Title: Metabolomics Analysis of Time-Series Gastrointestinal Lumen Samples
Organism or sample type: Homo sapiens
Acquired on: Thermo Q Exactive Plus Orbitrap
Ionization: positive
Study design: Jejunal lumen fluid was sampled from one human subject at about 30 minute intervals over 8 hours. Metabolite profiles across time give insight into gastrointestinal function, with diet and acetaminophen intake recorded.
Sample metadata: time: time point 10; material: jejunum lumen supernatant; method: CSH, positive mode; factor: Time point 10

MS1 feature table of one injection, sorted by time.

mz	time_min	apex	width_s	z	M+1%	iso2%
1107.8457	2.77	1.7e5	3	-	-	-
196.1811	2.77	1.6e5	5	-	-	-
417.2006	2.77	1.6e5	3	-	-	-
509.2420	2.78	4.3e5	3	1	17	-
577.2297	2.78	1.7e5	3	-	-	-
457.3309	2.79	3.0e5	3	-	-	-
343.3334	2.79	1.8e5	4	-	-	-
196.1621	2.79	1.4e5	3	-	-	-
480.4071	2.79	1.4e5	2	-	-	-
442.3545	2.79	1.4e5	2	-	-	-
419.2784	2.80	5.3e5	5	1	25	-
214.1451	2.80	4.4e5	5	-	-	-
288.9233	2.80	4.3e5	3	-	-	-
413.2678	2.80	2.1e5	3	-	-	-
356.9108	2.80	2.0e5	2	-	-	-
216.9237	2.80	1.9e5	2	-	-	-
220.9352	2.80	1.7e5	2	-	-	-
418.3123	2.80	1.6e5	2	1	40	-
341.3180	2.80	1.4e5	3	-	-	-
278.8944	2.80	1.4e5	2	-	-	-
436.3439	2.81	5.2e5	4	1	32	-
226.9523	2.81	4.7e5	3	-	-	-
187.0624	2.81	2.0e5	4	-	-	-
460.2715	2.81	1.4e5	4	-	-	-
452.3963	2.81	1.7e5	2	-	-	-
188.0550	2.81	1.6e5	4	-	-	-
135.1021	2.82	6.3e5	5	-	-	-
125.1078	2.82	1.7e5	6	-	-	-
408.3705	2.83	1.7e5	2	-	-	-
236.1685	2.84	6.6e5	6	-	-	-
585.2732	2.84	6.0e5	2	1	40	-
364.3435	2.84	2.0e5	2	-	-	-
445.3695	2.84	1.4e5	2	-	-	-
214.0315	2.84	5.6e5	7	-	-	-
759.5370	2.84	4.3e5	3	-	-	-
1121.8411	2.84	3.4e5	4	1	62	-
298.2753	2.84	3.2e5	4	-	-	-
1031.7838	2.84	2.5e5	3	1	46	-
493.3270	2.84	2.4e5	3	-	-	-
497.3448	2.84	2.3e5	5	-	-	-
525.3769	2.84	2.0e5	5	-	-	-
593.2783	2.84	1.8e5	2	-	-	-
263.2381	2.84	1.8e5	3	-	-	-
185.8877	2.84	1.5e5	4	-	-	-
740.5566	2.85	5.9e5	2	2	97	-
437.2416	2.85	5.0e5	5	-	-	-
1115.8236	2.85	4.6e5	2	1	65	-
363.3089	2.85	4.4e5	3	-	-	-
402.3600	2.85	4.4e5	3	-	-	-
308.2959	2.85	3.3e5	3	-	-	-
766.5080	2.85	3.1e5	3	1	75	-
471.3451	2.85	2.3e5	3	-	-	-
797.5490	2.86	1.0e6	4	1	54	-
764.5495	2.86	8.2e5	4	-	-	-
562.4081	2.86	7.0e5	2	2	71	-
447.1970	2.86	4.6e5	3	-	-	-
736.0642	2.86	4.4e5	2	-	-	-
703.5719	2.86	3.3e5	2	-	-	-
558.4150	2.86	3.0e5	2	-	-	-
381.3298	2.86	2.6e5	2	-	-	-
135.1173	2.86	2.6e5	2	-	-	-
377.2529	2.86	2.3e5	3	-	-	-
563.9097	2.86	2.3e5	2	-	-	-
757.5594	2.86	2.3e5	2	-	-	-
318.2424	2.86	2.2e5	3	-	-	-
183.8913	2.86	2.2e5	3	-	-	-
184.6491	2.86	1.7e5	3	-	-	-
214.1479	2.87	6.1e5	16	-	-	-
461.3234	2.87	2.7e5	2	-	-	-
216.0806	2.87	1.3e5	4	-	-	-
304.1758	2.87	2.3e5	3	-	-	-
411.2211	2.87	2.0e5	4	-	-	-
678.4734	2.88	9.5e5	3	1	43	-
226.2178	2.89	2.7e5	20	-	-	-
766.6401	2.89	1.0e6	2	1	43	-
765.6447	2.89	2.3e5	2	-	-	-
808.6882	2.89	1.9e5	2	-	-	-
509.2418	2.90	2.7e5	3	-	-	-
515.2587	2.90	2.0e5	2	-	-	-
144.9828	2.90	1.4e5	12	-	-	-
135.1021	2.91	6.9e5	3	-	-	-
209.1547	2.91	5.8e5	3	-	-	-
227.2126	2.91	3.7e5	2	-	-	-
191.1437	2.91	2.8e5	2	-	-	-
175.1490	2.91	2.6e5	3	-	-	-
196.1800	2.91	1.5e5	11	-	-	-
244.1919	2.92	6.6e5	2	1	16	-
250.1789	2.92	6.6e5	2	-	-	-
459.4176	2.92	5.1e5	2	1	40	-
208.1707	2.92	4.5e5	2	-	-	-
193.1596	2.92	4.0e5	3	-	-	-
417.3704	2.92	3.4e5	2	-	-	-
173.1332	2.92	3.2e5	3	-	-	-
211.1705	2.92	2.7e5	3	-	-	-
266.1736	2.92	1.9e5	2	-	-	-
445.4016	2.92	1.5e5	2	-	-	-
362.3046	2.92	1.4e5	2	-	-	-
430.3658	2.93	8.5e5	2	-	-	-
444.3815	2.93	3.7e5	2	1	22	-
554.1788	2.93	2.6e5	2	-	-	-
